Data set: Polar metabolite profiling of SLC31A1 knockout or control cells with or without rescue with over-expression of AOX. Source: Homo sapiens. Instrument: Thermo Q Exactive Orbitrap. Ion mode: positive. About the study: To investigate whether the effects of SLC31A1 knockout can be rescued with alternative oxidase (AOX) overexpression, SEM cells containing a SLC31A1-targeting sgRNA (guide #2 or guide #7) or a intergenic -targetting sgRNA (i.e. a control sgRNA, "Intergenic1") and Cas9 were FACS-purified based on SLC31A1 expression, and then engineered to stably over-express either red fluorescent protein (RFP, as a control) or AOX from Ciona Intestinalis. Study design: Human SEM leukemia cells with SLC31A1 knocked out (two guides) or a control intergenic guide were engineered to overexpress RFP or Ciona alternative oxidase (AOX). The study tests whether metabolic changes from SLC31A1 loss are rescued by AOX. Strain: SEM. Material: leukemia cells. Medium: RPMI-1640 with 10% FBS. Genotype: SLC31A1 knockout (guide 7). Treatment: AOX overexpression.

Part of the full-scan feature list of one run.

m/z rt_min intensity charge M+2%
310.110 2.13 7.2e4 - -
272.222 2.13 7.1e4 - -
870.686 2.13 6.6e4 - -
450.320 2.13 6.4e4 - -
432.309 2.13 5.9e4 - -
740.554 2.13 5.3e4 - -
236.047 2.15 1.7e5 - -
516.008 2.15 1.3e5 - -
274.274 2.15 9.6e4 - -
163.148 2.15 8.7e4 - -
240.142 2.15 8.4e4 - -
210.170 2.15 6.1e4 - -
227.164 2.15 5.4e4 - -
260.185 2.15 4.6e4 - -
243.207 2.15 4.6e4 - -
346.156 2.15 4.1e4 - -
193.143 2.18 2.7e5 - -
230.175 2.18 1.9e5 - -
343.294 2.18 9.7e4 - -
329.243 2.18 4.1e4 - -
344.226 2.20 2.5e5 - -
446.991 2.20 1.3e5 - -
749.614 2.20 1.2e5 - -
468.973 2.20 8.8e4 - -
183.102 2.20 6.7e4 - -
247.088 2.20 6.3e4 - -
822.594 2.20 5.7e4 - -
136.112 2.20 5.3e4 - -
531.292 2.20 5.1e4 - -
868.670 2.20 4.9e4 - -
798.534 2.20 4.6e4 - -
125.090 2.20 3.6e4 - -
346.215 2.20 3.6e4 - -
814.682 2.23 2.1e5 1 -
172.133 2.23 2.1e5 - -
224.029 2.23 2.0e5 - -
427.094 2.23 1.9e5 - -
451.062 2.23 9.9e4 - -
870.987 2.23 9.5e4 - -
270.103 2.23 8.6e4 - -
327.200 2.23 7.1e4 - -
198.128 2.23 5.7e4 - -
203.062 2.23 4.9e4 - -
352.114 2.23 4.9e4 - -
755.531 2.23 4.7e4 - -
354.336 2.23 4.0e4 - -
300.201 2.25 2.8e5 - -
283.175 2.25 2.0e5 - -
166.050 2.25 1.4e5 - -
348.063 2.25 1.4e5 - -
219.057 2.25 7.5e4 - -
313.967 2.25 6.6e4 - -
156.081 2.25 6.1e4 - -
209.138 2.25 5.9e4 - -
136.076 2.25 5.4e4 - -
227.128 2.25 3.8e4 - -
198.149 2.28 2.2e5 - -
400.242 2.28 1.4e5 - -
196.097 2.28 1.3e5 - -
151.087 2.28 9.7e4 - -
156.138 2.28 8.9e4 - -
353.116 2.28 8.6e4 - -
818.636 2.28 6.8e4 - -
302.195 2.28 4.9e4 - -
179.064 2.28 4.4e4 - -
844.668 2.28 3.8e4 - -
528.180 2.30 1.8e5 - -
174.149 2.30 1.7e5 - -
365.007 2.30 1.5e5 - -
195.076 2.30 1.3e5 - -
367.004 2.30 1.2e5 - -
216.159 2.30 1.0e5 - -
258.170 2.30 6.5e4 - -
461.009 2.30 5.5e4 - -
160.133 2.33 6.4e4 - -
255.207 2.33 4.6e4 - -
200.128 2.33 4.2e4 - -
179.107 2.33 4.1e4 - -
283.030 2.35 1.1e5 - -
437.046 2.35 7.3e4 - -
177.112 2.35 6.8e4 - -
297.134 2.35 4.0e4 - -
125.107 2.35 3.0e4 - -
133.086 2.38 8.5e4 - -
152.107 2.38 5.2e4 - -
212.149 2.40 2.4e5 - -
190.098 2.40 2.0e5 - -
373.060 2.40 4.8e4 - -
254.108 2.40 3.0e4 - -
208.016 2.43 1.9e5 - -
214.107 2.43 9.9e4 - -
568.990 2.43 9.2e4 - -
210.013 2.43 6.3e4 - -
211.045 2.43 6.1e4 - -
341.169 2.43 5.0e4 - -
370.044 2.43 4.0e4 - -
181.026 2.45 6.3e4 - -
184.133 2.45 5.7e4 - -
199.097 2.45 5.3e4 - -
173.129 2.45 3.7e4 - -
270.170 2.45 3.5e4 - -
195.113 2.45 2.9e4 - -
120.066 2.48 1.8e5 - -
216.123 2.48 7.0e4 - -
222.053 2.48 4.4e4 - -
294.054 2.48 4.0e4 - -
155.045 2.48 3.8e4 - -
250.118 2.48 3.2e4 - -
185.165 2.48 2.8e4 - -
297.107 2.51 1.1e5 - -
234.077 2.51 1.1e5 - -
332.330 2.51 1.1e5 - -
172.097 2.51 8.1e4 - -
124.076 2.51 5.5e4 - -
148.060 2.51 3.9e4 - -
489.090 2.51 3.8e4 - -
210.185 2.51 3.4e4 - -
234.149 2.51 3.3e4 - -
169.134 2.51 3.3e4 - -
268.960 2.53 3.0e5 - -
284.934 2.53 6.6e4 - -
120.068 2.53 5.6e4 - -
168.079 2.53 4.9e4 - -
294.115 2.53 3.5e4 - -
366.074 2.56 2.7e5 1 -
433.030 2.56 3.4e4 - -
432.038 2.58 8.7e4 - -
89.060 2.58 7.7e4 - -
279.098 2.58 6.9e4 - -
165.048 2.58 3.9e4 - -
351.081 2.61 6.7e4 - -
124.063 2.61 5.6e4 - -
128.143 2.61 4.8e4 - -
313.175 2.61 4.7e4 - -
132.102 2.61 4.5e4 - -
173.081 2.61 2.9e4 - -
323.086 2.63 8.8e4 - -
197.045 2.63 6.2e4 - -
627.530 2.63 3.9e4 - -
457.303 2.63 3.7e4 - -
906.596 2.63 3.4e4 - -
283.092 2.63 3.1e4 - -
840.567 2.63 3.0e4 - -
482.404 2.63 2.8e4 - -
185.064 2.63 2.7e4 - -
299.086 2.66 5.9e4 - -
328.109 2.66 2.9e4 - -
131.082 2.66 2.4e4 - -
212.055 2.68 1.0e5 - -
100.076 2.68 9.9e4 - -
298.096 2.68 8.9e4 - -
251.102 2.68 7.1e4 - -
228.087 2.68 6.4e4 - -
113.107 2.68 6.0e4 - -
761.985 2.68 6.0e4 - -
162.009 2.68 3.4e4 - -
233.915 2.68 3.2e4 - -
147.055 2.68 2.9e4 - -
146.980 2.71 2.8e5 - -
446.991 2.71 1.3e5 - -
170.045 2.71 5.2e4 - -
235.913 2.71 3.5e4 - -
159.157 2.71 3.5e4 - -
295.092 2.71 2.7e4 - -
229.154 2.73 6.7e4 - -
174.112 2.73 4.3e4 - -
197.092 2.73 4.2e4 - -
238.071 2.73 3.7e4 - -
230.248 2.73 3.3e4 - -
102.055 2.76 2.5e5 - -
208.154 2.76 1.6e5 - -
169.097 2.76 1.5e5 - -
475.073 2.76 8.6e4 - -
157.170 2.76 6.9e4 - -
462.966 2.76 5.7e4 - -
156.102 2.76 4.4e4 - -
203.175 2.76 4.1e4 - -
206.139 2.76 3.9e4 - -
157.134 2.76 3.7e4 - -
530.288 2.76 3.4e4 - -
153.066 2.76 3.4e4 - -
134.081 2.78 1.7e5 - -
202.180 2.78 7.4e4 - -
324.083 2.78 7.3e4 - -
86.060 2.78 6.3e4 - -
140.071 2.78 5.4e4 - -
103.955 2.78 4.5e4 - -
278.074 2.78 3.7e4 - -
432.236 2.78 3.5e4 - -
183.113 2.78 3.4e4 - -
145.986 2.78 3.4e4 - -
403.304 2.78 3.0e4 - -
304.299 2.81 3.1e5 - -
166.097 2.81 2.7e5 - -
256.093 2.81 2.3e5 - -
273.060 2.81 1.7e5 - -
355.063 2.81 5.5e4 - -
349.109 2.81 5.3e4 - -
90.055 2.81 4.5e4 - -
227.055 2.81 4.2e4 - -
187.180 2.81 3.6e4 - -
399.063 2.81 3.5e4 - -
168.102 2.81 3.5e4 - -
692.552 2.81 3.2e4 - -
227.103 2.81 3.0e4 - -
792.587 2.81 3.0e4 - -
188.128 2.84 9.8e4 - -
198.076 2.84 8.7e4 - -
200.055 2.84 7.8e4 - -
196.060 2.84 4.5e4 - -
537.020 2.84 3.9e4 - -
314.180 2.84 3.6e4 - -
180.066 2.84 3.0e4 - -
272.186 2.84 2.9e4 - -
264.159 2.84 2.8e4 - -
228.159 2.84 2.6e4 - -
172.116 2.86 7.0e4 - -
504.887 2.86 5.1e4 - -
160.097 2.86 4.7e4 - -
294.226 2.86 4.5e4 - -
166.086 2.86 4.3e4 - -
339.081 2.86 3.8e4 - -
396.198 2.86 3.7e4 - -
274.092 2.86 3.4e4 - -
224.164 2.86 2.6e4 - -
498.879 2.89 2.1e5 1 -
142.123 2.89 7.6e4 - -
175.090 2.89 4.5e4 - -
482.404 2.89 3.3e4 - -
170.118 2.91 1.9e5 - -
266.075 2.91 4.2e4 - -
305.302 2.94 6.7e4 - -
170.092 2.94 6.6e4 - -
167.093 2.94 4.8e4 - -
457.302 2.94 3.8e4 - -
942.814 2.94 3.5e4 - -
384.294 2.94 3.1e4 - -
331.001 2.94 3.0e4 - -
313.102 2.96 2.1e5 - -
192.087 2.96 1.7e5 - -
243.112 2.96 1.1e5 - -
472.914 2.96 8.5e4 - -
500.875 2.96 6.0e4 - -
142.086 2.96 5.8e4 - -
215.139 2.96 4.4e4 - -
239.102 2.96 4.2e4 - -
203.062 2.96 3.6e4 - -
204.123 2.96 3.5e4 - -
155.045 2.96 3.4e4 - -
218.102 2.99 1.6e5 - -
130.086 2.99 1.4e5 - -
129.102 2.99 8.7e4 - -
136.087 2.99 4.9e4 - -
336.109 2.99 4.7e4 - -
116.071 2.99 4.3e4 - -
662.018 2.99 4.1e4 - -
253.128 2.99 3.8e4 - -
230.102 2.99 3.7e4 - -
252.188 2.99 3.6e4 - -
378.986 2.99 3.6e4 - -
302.243 2.99 3.2e4 - -
97.076 3.01 3.5e4 - -
144.066 3.04 8.8e4 - -
207.018 3.04 4.1e4 - -
475.011 3.04 3.6e4 - -
172.060 3.04 3.5e4 - -
271.045 3.06 3.1e5 1 -
188.092 3.06 2.0e5 - -
303.070 3.06 1.8e5 - -
217.070 3.06 9.3e4 - -
240.086 3.06 9.2e4 - -
279.058 3.06 9.0e4 - -
164.067 3.06 8.3e4 - -
469.905 3.06 5.5e4 - -
154.086 3.06 5.0e4 - -
125.090 3.06 3.3e4 - -
267.097 3.06 3.3e4 - -
234.097 3.06 3.0e4 - -
910.845 3.09 2.6e5 1 39
894.845 3.09 2.2e5 1 39
156.065 3.09 1.4e5 - -
900.854 3.09 8.6e4 - -
97.101 3.09 5.8e4 - -
926.820 3.09 4.8e4 - -
206.102 3.09 4.7e4 - -
187.060 3.09 4.7e4 - -
224.055 3.09 4.2e4 - -
309.126 3.09 3.9e4 - -
268.081 3.09 3.3e4 - -
196.097 3.09 3.2e4 - -
559.996 3.09 3.1e4 - -
314.106 3.09 2.9e4 - -
548.010 3.11 1.1e5 - -
325.102 3.11 9.7e4 - -
599.056 3.11 9.1e4 - -
532.015 3.11 7.3e4 - -
97.652 3.11 5.8e4 - -
627.925 3.11 4.4e4 - -
185.082 3.11 4.3e4 - -
272.060 3.11 3.8e4 - -
905.889 3.14 2.3e5 1 37
311.073 3.14 2.1e5 - -
523.955 3.14 1.9e5 1 -
97.102 3.14 7.6e4 - -
327.034 3.14 5.5e4 - -
528.910 3.14 4.6e4 - -
232.118 3.14 4.2e4 - -
200.092 3.14 4.1e4 - -
388.253 3.14 3.5e4 - -
290.087 3.16 8.5e4 - -
239.175 3.16 8.2e4 - -
246.170 3.16 7.3e4 - -
385.048 3.16 5.4e4 - -
199.108 3.16 5.2e4 - -
327.118 3.16 4.3e4 - -
496.339 3.16 3.9e4 - -
208.108 3.16 3.8e4 - -
139.087 3.19 2.8e5 - -
214.071 3.19 1.4e5 - -
126.055 3.19 1.3e5 - -
183.076 3.19 8.0e4 - -
255.097 3.19 5.9e4 - -
449.980 3.19 5.8e4 - -
251.047 3.19 5.5e4 - -
153.066 3.19 5.4e4 - -
302.050 3.19 4.0e4 - -
817.645 3.19 3.7e4 - -
227.103 3.19 3.6e4 - -
163.148 3.19 3.4e4 - -
787.660 3.19 3.2e4 - -
159.157 3.19 3.0e4 - -
80.049 3.19 2.9e4 - -
73.065 3.19 2.8e4 - -
178.035 3.19 2.8e4 - -
202.144 3.19 2.4e4 - -
101.071 3.21 1.5e5 - -
213.098 3.21 9.9e4 - -
214.091 3.21 7.3e4 - -
450.920 3.21 7.0e4 - -
186.089 3.21 7.0e4 - -
158.081 3.21 6.0e4 - -
139.050 3.21 6.0e4 - -
480.948 3.21 4.7e4 - -
252.109 3.21 4.3e4 - -
371.314 3.21 4.3e4 - -
187.079 3.21 4.0e4 - -
525.951 3.21 3.5e4 - -
297.134 3.21 3.4e4 - -
311.178 3.21 3.0e4 - -
207.159 3.21 2.7e4 - -
181.122 3.21 2.3e4 - -
846.896 3.24 2.8e5 1 29
245.065 3.24 2.0e5 - -
381.019 3.24 6.6e4 - -
194.085 3.24 5.3e4 - -
277.200 3.24 3.5e4 - -
142.050 3.24 3.3e4 - -
141.066 3.26 9.9e4 - -
185.085 3.26 6.7e4 - -
128.071 3.26 6.6e4 - -
445.051 3.26 3.7e4 - -
840.636 3.26 3.6e4 - -
730.533 3.26 3.3e4 - -
135.102 3.26 2.9e4 - -
152.071 3.29 1.6e5 - -
134.060 3.29 5.7e4 - -
403.304 3.29 3.6e4 - -
182.066 3.29 3.5e4 - -
172.141 3.29 2.5e4 - -
131.034 3.31 1.1e5 - -
269.046 3.31 9.1e4 - -
120.068 3.31 4.3e4 - -
164.055 3.31 3.9e4 - -
115.039 3.31 3.2e4 - -
234.011 3.31 3.0e4 - -
240.152 3.31 2.8e4 - -
128.107 3.31 2.7e4 - -
449.968 3.34 1.2e5 - -
235.007 3.34 9.1e4 - -
359.108 3.34 5.1e4 - -
445.926 3.34 3.9e4 - -
377.165 3.34 3.6e4 - -
128.034 3.34 2.9e4 - -
475.011 3.34 2.8e4 - -
203.103 3.36 6.7e4 - -
422.976 3.36 4.7e4 - -
150.076 3.36 4.3e4 - -
331.001 3.36 3.3e4 - -
388.253 3.36 3.2e4 - -
270.315 3.39 8.9e4 - -
233.157 3.39 8.7e4 - -
377.144 3.39 5.5e4 - -
146.118 3.39 3.8e4 - -
294.116 3.39 2.9e4 - -
180.175 3.39 2.4e4 - -
168.065 3.41 2.0e5 - -
127.087 3.41 1.4e5 - -
487.004 3.41 6.9e4 - -
150.055 3.41 6.0e4 - -
111.493 3.41 4.9e4 - -
